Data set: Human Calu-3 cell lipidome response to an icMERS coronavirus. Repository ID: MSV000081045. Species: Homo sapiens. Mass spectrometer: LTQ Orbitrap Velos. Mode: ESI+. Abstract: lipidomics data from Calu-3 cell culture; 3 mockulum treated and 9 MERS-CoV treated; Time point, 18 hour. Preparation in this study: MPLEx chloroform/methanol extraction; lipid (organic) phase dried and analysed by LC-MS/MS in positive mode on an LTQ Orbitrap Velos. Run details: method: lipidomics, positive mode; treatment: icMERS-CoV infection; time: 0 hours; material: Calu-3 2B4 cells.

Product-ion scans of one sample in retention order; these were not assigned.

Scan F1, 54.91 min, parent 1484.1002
+++ (>50%) | 766.636	718.599
++ (15-50%) | 742.613
+ (<15%) | 1425.085	1124.839	1116.992	949.705	925.712	901.769	780.654	768.749	756.605	732.650	716.746

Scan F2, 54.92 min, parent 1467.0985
+++ (>50%) | 734.659
++ (15-50%) | 735.491
+ (<15%) | 917.633	748.641

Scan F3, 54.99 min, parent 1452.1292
+++ (>50%) | 734.656	718.663
+ (<15%) | 1393.185	917.724	901.834	748.714	735.640	732.721	719.669

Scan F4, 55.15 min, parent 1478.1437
+++ (>50%) | 761.648	760.668	719.645	718.687
++ (15-50%) | 745.632	744.669	735.646	734.654
+ (<15%) | 1420.125	944.706	775.690	774.651	733.681	732.648

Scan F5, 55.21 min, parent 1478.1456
+++ (>50%) | 760.705	718.700
++ (15-50%) | 774.688	744.712
+ (<15%) | 1419.139	943.754	761.669	734.676	732.727	717.755

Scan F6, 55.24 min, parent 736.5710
+++ (>50%) | 183.992
++ (15-50%) | 185.043
+ (<15%) | 186.011

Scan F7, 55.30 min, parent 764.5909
+++ (>50%) | 184.073
++ (15-50%) | 186.077	185.077
+ (<15%) | 187.081

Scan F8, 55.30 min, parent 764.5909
+++ (>50%) | 185.956	183.971
++ (15-50%) | 184.964
+ (<15%) | 705.549	186.940

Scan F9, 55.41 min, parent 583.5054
+++ (>50%) | 279.256
++ (15-50%) | 565.559	491.535	285.204	269.201
+ (<15%) | 547.578	509.554	425.468	287.200	277.240	271.227	267.184	261.279	203.205

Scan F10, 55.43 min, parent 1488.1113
+++ (>50%) | 782.778	744.770	728.646	669.579
++ (15-50%) | 1426.988	927.743	910.696	887.632	868.745	784.196	770.578	723.638	719.840
+ (<15%) | 1204.807

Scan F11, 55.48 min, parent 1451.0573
+++ (>50%) | 726.571	725.572
++ (15-50%) | 949.921	948.817	727.548	724.523	365.282	364.220
+ (<15%) | 947.750	760.642	690.531	584.646	366.226	362.296

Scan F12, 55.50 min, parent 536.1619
+++ (>50%) | 299.061	281.051
++ (15-50%) | 415.036	341.017	149.045	147.065
+ (<15%) | 359.028	344.976	326.965	239.095	223.063	221.084	167.055
